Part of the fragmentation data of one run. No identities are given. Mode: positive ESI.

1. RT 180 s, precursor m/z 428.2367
64.0207 15
93.0694 14
96.0199 15
103.0540 18
104.1061 21
120.0606 14
121.0978 15
125.0577 16
145.0993 19
148.1172 14
158.0681 19
162.1091 14
163.0651 14
167.0633 20
167.0865 21
173.0907 16
175.0970 14
181.0878 19
184.0734 100
185.0787 21
223.0582 14
229.0574 14
245.1414 16
252.0911 14
257.1053 16
259.0829 14
267.1550 36
410.1946 16

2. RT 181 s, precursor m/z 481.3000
94.0394 24
119.9603 19
122.0367 26
137.0604 100
154.0656 19
161.0575 22
166.0747 19
179.0828 24
181.0500 22
194.0694 27
195.0992 30
198.0632 22
207.0734 23
208.0483 22
210.0651 30
211.0750 33
213.0632 21
227.0791 18
235.0833 21
239.0712 19
239.1254 27
251.1316 19
253.0783 30
265.0849 28
267.1568 40
281.1315 29
285.1124 46
315.1247 18

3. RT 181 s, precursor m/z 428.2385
64.0944 9
101.1072 9
104.1073 29
110.9830 10
121.0653 11
123.0820 9
125.0008 22
133.0998 9
138.0336 9
143.0841 11
146.8759 8
154.1248 8
158.0660 16
165.0595 9
166.0654 9
173.0939 12
181.0452 12
181.0851 12
184.0732 100
185.0788 17
211.1113 8
233.1164 19
245.1392 12
266.7536 9
267.1547 15
325.2897 8
425.2057 13
425.2549 11

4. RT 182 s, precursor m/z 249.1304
74.0552 20
115.0532 100
116.0604 37
116.8575 18
117.0681 38
127.0507 19
128.0612 62
129.0664 22
131.0840 21
139.0517 21
141.0703 39
144.0547 28
145.0636 20
152.0607 18
156.0630 19
157.0622 20
159.0799 48
160.0499 23
161.0594 20
171.0478 23
171.0749 21
173.0644 30
176.0867 17
187.0727 30
188.0809 29
203.0709 38
218.0870 23
219.1081 20

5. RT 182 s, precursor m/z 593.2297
88.9548 38
109.0267 32
140.0477 32
181.0474 72
189.0549 95
219.1094 34
223.0137 39
223.0958 54
228.1357 32
230.1337 36
250.0781 61
255.0180 32
267.1537 72
291.1165 34
295.1465 40
307.1530 50
311.1481 46
319.1679 34
336.1601 45
343.1010 56
350.1686 44
351.1764 71
353.1909 100
365.1407 52
388.1492 34
419.1300 41
431.1898 45
590.3519 38

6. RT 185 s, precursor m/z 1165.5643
249.1124 100
250.1159 15
251.1245 4
267.1236 14
268.1252 3

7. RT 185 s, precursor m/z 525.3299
106.0326 21
108.0219 21
151.0391 28
155.0707 24
166.0214 20
167.0670 23
181.0474 100
185.0794 32
210.2049 23
219.1003 41
235.0717 21
249.1084 44
251.1230 32
253.0781 30
265.1395 25
267.1526 32
277.0995 34
279.1235 27
281.1050 23
281.1341 59
283.1481 33
291.1205 44
299.3595 23
339.2002 22
351.1384 27
365.1390 21
421.3637 22
523.2411 25

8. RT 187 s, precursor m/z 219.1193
54.9152 11
109.8795 11
115.0539 73
127.0498 17
128.0608 100
129.0673 35
131.0498 45
132.0506 13
139.0505 14
141.0722 11
141.0920 11
144.0570 12
145.0636 42
146.0737 12
147.0420 15
154.1255 11
155.0611 15
157.0674 15
158.0728 25
160.0491 18
162.9608 17
163.0700 14
169.0639 11
170.0735 18
173.0592 24
174.0693 42
176.0852 11
186.0665 21

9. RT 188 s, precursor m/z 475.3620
97.0300 43
104.0678 43
109.0661 67
111.0416 55
129.0745 49
135.0397 42
138.0615 65
143.0903 42
151.0376 54
165.0866 46
181.0468 100
185.0226 65
207.1313 54
209.0707 42
211.0743 61
229.1278 43
235.0869 47
237.0563 46
241.0880 68
250.0683 42
265.1393 81
267.1108 46
267.1501 61
279.1365 70
280.1364 67
283.0772 46
303.1236 42
365.0654 54

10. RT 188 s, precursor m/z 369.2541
109.0661 36
123.0731 35
147.1217 33
148.1172 29
151.0674 38
163.0701 34
168.1342 38
170.0840 29
195.1021 29
197.0792 33
199.1084 29
201.8592 32
207.1058 31
209.0705 35
209.1161 33
210.0838 29
213.0514 30
215.0356 31
217.0845 29
223.0831 34
224.1137 32
245.1627 32
250.1801 33
304.1888 35
351.1725 43
351.2112 40
352.1732 36
367.2071 100

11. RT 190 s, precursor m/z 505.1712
112.0794 51
113.0732 53
123.0424 54
125.0646 100
126.9710 49
127.0351 49
145.1005 49
147.0441 70
162.8369 63
177.1630 84
181.0496 73
184.0693 62
201.1087 52
237.1315 50
245.0510 50
247.0954 66
251.1255 63
263.1385 75
265.1061 57
266.1144 51
267.1522 51
281.1387 66
289.0866 65
297.2135 50
322.0880 50
323.1393 73
396.0603 50
447.1618 50

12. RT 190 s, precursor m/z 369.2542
94.1219 32
98.9988 28
139.0472 34
145.0985 30
148.0484 45
153.0858 28
161.1083 34
162.0683 30
176.0742 32
191.1140 29
202.0885 28
209.0938 28
213.0663 32
216.1338 28
217.1172 30
218.1236 29
219.0789 29
219.1445 32
313.9180 31
338.1761 28
349.1613 36
349.1967 31
351.1811 49
351.2080 66
352.1960 28
355.1993 38
367.1759 65
367.2079 100

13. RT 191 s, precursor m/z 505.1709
95.0477 41
105.0745 34
137.0971 53
150.0655 35
153.0504 48
163.0779 47
177.1675 52
181.0498 58
187.1087 47
191.1440 100
192.1544 34
204.1146 36
209.1507 49
213.1877 41
214.0949 34
249.1394 37
253.1005 39
261.1099 39
263.1371 62
265.1472 60
266.1096 38
285.2448 34
350.1029 34
365.0768 68
370.9456 36
377.1876 35
489.2323 34
503.1542 39

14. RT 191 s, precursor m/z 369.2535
105.0703 20
108.0806 12
121.0663 24
131.0831 15
133.0983 16
135.9691 12
136.0498 15
147.0375 12
148.0497 71
149.0590 34
184.1069 11
186.0710 11
189.0896 16
198.0073 13
205.1273 13
212.0427 12
218.1289 100
219.1286 12
236.1389 56
237.1429 15
248.0201 11
349.1610 18
349.2027 12
351.1784 12
351.2140 33
352.2392 13
367.1764 51
367.2122 34

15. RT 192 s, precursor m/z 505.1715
91.0489 20
108.0902 22
117.0692 30
121.1001 64
123.1173 24
133.1001 65
134.1003 27
135.0815 59
137.0972 43
149.1310 22
163.1448 32
165.1287 70
181.0479 54
191.1451 60
193.0909 22
199.2151 22
208.1486 25
209.1541 55
219.1551 22
247.0840 31
263.1269 27
265.1052 40
265.1417 100
267.1560 45
281.1407 24
388.2040 24
491.2544 23
492.1923 22

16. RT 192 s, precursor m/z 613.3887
45.0080 18
72.8876 19
107.0486 20
110.9725 19
123.0411 22
137.0587 23
151.0445 27
167.0696 35
181.0496 100
182.0532 23
195.0683 18
209.0859 18
256.0266 19
267.1570 43
312.0600 18
325.0875 20
335.1629 20
351.1767 49
352.2294 19
353.1660 19
353.1946 36
355.1675 24
355.2053 22
356.2303 19
367.1966 19
369.1802 35
369.2291 38
370.2306 30

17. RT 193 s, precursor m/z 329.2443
128.0595 44
137.0606 44
152.0629 44
153.0704 75
155.1089 48
157.1024 30
165.0687 95
166.0777 100
167.0806 37
168.0850 32
175.0421 31
175.1202 42
179.0807 34
181.0672 45
193.0620 29
194.0775 31
195.0835 73
197.0581 37
203.0874 34
211.0778 55
212.0828 30
219.0762 75
221.0953 33
223.0761 31
237.0932 46
240.0756 47
257.1023 34
269.0826 31

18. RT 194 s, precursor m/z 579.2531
117.0682 8
140.0430 9
142.0244 8
145.0659 12
167.0701 100
168.0757 8
173.0603 31
181.0494 23
206.0855 9
219.0798 9
233.0818 12
249.1449 9
267.1563 24
268.1598 8
287.0511 8
291.1273 8
293.1320 11
333.1334 8
335.1049 8
335.1534 10
337.1713 8
339.1367 9
340.1753 9
387.1431 15
388.1479 9
417.1542 23
576.2133 9
577.2184 9

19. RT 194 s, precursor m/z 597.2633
83.9885 13
107.0430 12
133.0631 12
143.0833 16
147.0504 13
155.0677 18
167.0700 37
177.0923 14
181.0487 100
182.0475 14
183.0441 12
187.0704 13
193.0892 13
233.0802 41
245.0833 12
267.1558 72
268.1612 13
297.1659 13
325.1983 13
347.1436 14
351.1803 27
352.1807 14
353.1956 19
354.1906 14
355.2130 15
369.0941 12
417.1602 22
595.3099 12

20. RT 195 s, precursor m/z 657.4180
121.0387 13
129.1106 12
151.0389 48
169.0457 13
175.0814 11
181.0483 100
185.1119 25
189.0984 19
215.0385 11
233.1275 11
251.0878 11
254.0914 12
261.0456 11
281.1452 14
282.1497 12
283.0523 12
295.0792 12
301.0772 17
323.1805 12
325.2053 14
353.1956 13
359.1825 11
369.2249 13
411.1955 14
412.2052 14
416.7556 11
443.1836 13
499.1841 12

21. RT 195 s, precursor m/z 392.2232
91.0583 10
112.0266 10
117.0338 11
131.0558 11
133.0686 10
133.1180 11
143.0646 11
145.0547 10
147.0663 10
149.0327 15
159.0928 10
160.0609 11
161.0565 18
162.0939 11
172.0589 27
181.0457 22
189.0592 20
192.9914 10
207.0970 10
242.1363 13
251.0765 10
260.1506 100
261.1519 19
283.1092 11
293.0793 11
317.1991 10
360.2008 10
392.2281 13

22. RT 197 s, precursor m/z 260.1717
70.9415 8
106.0368 11
115.0537 8
119.0360 22
145.0491 11
145.1123 8
147.0664 10
152.9872 8
157.0535 8
158.0610 7
160.0618 100
161.0420 8
161.0609 12
162.9788 8
172.0061 8
172.0355 15
172.0607 41
173.0697 18
184.0729 8
186.0797 14
188.0576 34
189.0648 23
190.0606 14
199.1365 7
203.0760 7
213.1038 9
216.1803 8
242.1386 12

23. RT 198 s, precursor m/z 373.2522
91.0546 30
105.0720 42
107.0838 42
109.0986 30
115.0513 40
117.0685 28
121.1000 55
122.0731 37
123.0798 32
133.1011 100
134.1051 43
135.0798 23
137.0610 21
137.0964 72
138.0958 29
145.1092 36
149.1317 31
151.1122 38
153.0685 27
165.1278 80
166.1268 28
167.0702 22
173.1265 29
191.1421 33
193.1700 30
209.1517 81
210.1539 22
260.1468 27

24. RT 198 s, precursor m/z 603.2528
98.8583 24
123.0454 24
134.1089 26
137.0596 33
139.0424 24
164.0476 24
167.0676 36
169.0639 24
173.0594 27
175.0658 25
181.0496 100
185.0394 29
193.1021 24
200.1200 24
207.0657 48
230.0681 27
235.1359 24
267.1555 44
272.1756 25
295.1564 24
309.1008 24
335.1387 29
340.1192 25
354.2178 30
409.1250 24
440.1479 26
441.1529 85
442.1530 33

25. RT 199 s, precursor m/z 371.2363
91.0535 25
97.0294 10
105.0696 39
107.0484 11
107.0852 44
109.0630 10
109.0996 11
115.0535 11
117.0687 20
121.1019 24
122.0726 34
123.0772 17
133.0699 9
133.1014 99
134.1046 15
135.0789 25
137.0955 100
138.0986 23
143.0868 16
149.0969 9
149.1324 25
151.1109 18
165.1262 23
173.1315 13
191.1427 45
192.1508 9
209.1526 27
369.2221 9

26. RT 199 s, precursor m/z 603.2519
99.0442 28
109.0591 28
124.0568 27
133.1028 32
137.0983 38
155.0840 35
181.0502 50
182.0516 41
183.0561 33
185.0442 89
185.1010 29
207.0632 33
209.0776 40
225.0913 29
260.1013 33
262.1261 34
285.1324 60
291.1215 37
293.1339 28
309.1002 28
333.1367 31
335.1453 27
337.1630 30
339.1823 51
342.1476 31
361.1728 37
440.1397 100
441.1454 99

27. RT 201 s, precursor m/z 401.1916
128.0641 28
144.0566 28
145.0583 30
156.0569 45
157.0638 31
159.0817 39
167.0697 100
182.0782 51
191.0855 30
202.0612 28
204.0746 27
207.0812 32
208.0531 27
210.0652 31
217.0855 43
219.0779 47
231.0780 26
248.0815 29
263.1033 25
269.0830 25
271.0946 45
279.0995 31
281.0853 39
282.0881 41
293.0783 34
315.0839 84
330.1043 62
337.1107 29

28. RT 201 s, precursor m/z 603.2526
133.0653 15
137.0560 10
151.0377 12
155.0707 11
167.0700 17
173.0641 14
179.0755 10
181.0498 100
182.0522 22
205.0833 13
260.0999 14
301.1029 13
306.1434 11
307.1454 11
320.1774 10
325.0883 12
331.1214 15
338.1623 13
338.1938 12
339.1066 20
339.1718 18
341.1651 14
343.1976 11
425.1183 11
440.1426 43
441.1505 63
442.1568 13
600.3718 11

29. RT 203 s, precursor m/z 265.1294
102.0471 31
103.0534 18
115.0538 100
116.0585 47
117.0691 42
119.0855 19
121.0646 22
127.0542 17
128.0613 54
130.0372 21
131.0509 21
132.0574 15
144.0578 17
145.0653 70
147.0431 39
155.0583 18
156.0570 46
158.0585 18
160.0518 30
161.0578 18
163.0771 19
173.0592 88
175.0389 34
190.0633 97
191.0676 17
205.0860 25
217.0870 25
249.1173 16

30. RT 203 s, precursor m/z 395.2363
95.0888 26
109.0620 24
117.0640 24
132.0891 25
147.0784 38
147.1160 30
149.0602 23
150.0573 23
151.0821 24
152.1153 30
162.0839 23
168.0744 34
168.0790 26
173.0949 27
181.0516 43
191.0928 27
215.0848 24
223.0907 27
230.1344 24
231.1128 28
233.1215 36
239.0870 23
247.0095 23
275.0833 25
349.2017 24
377.1951 27
377.2323 23
393.1922 100

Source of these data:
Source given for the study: LapTop
Acquired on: maXis
Study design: 47 runs from 96-well plate positions, measured on a maXis instrument.
Project: LapTop v2
Accession: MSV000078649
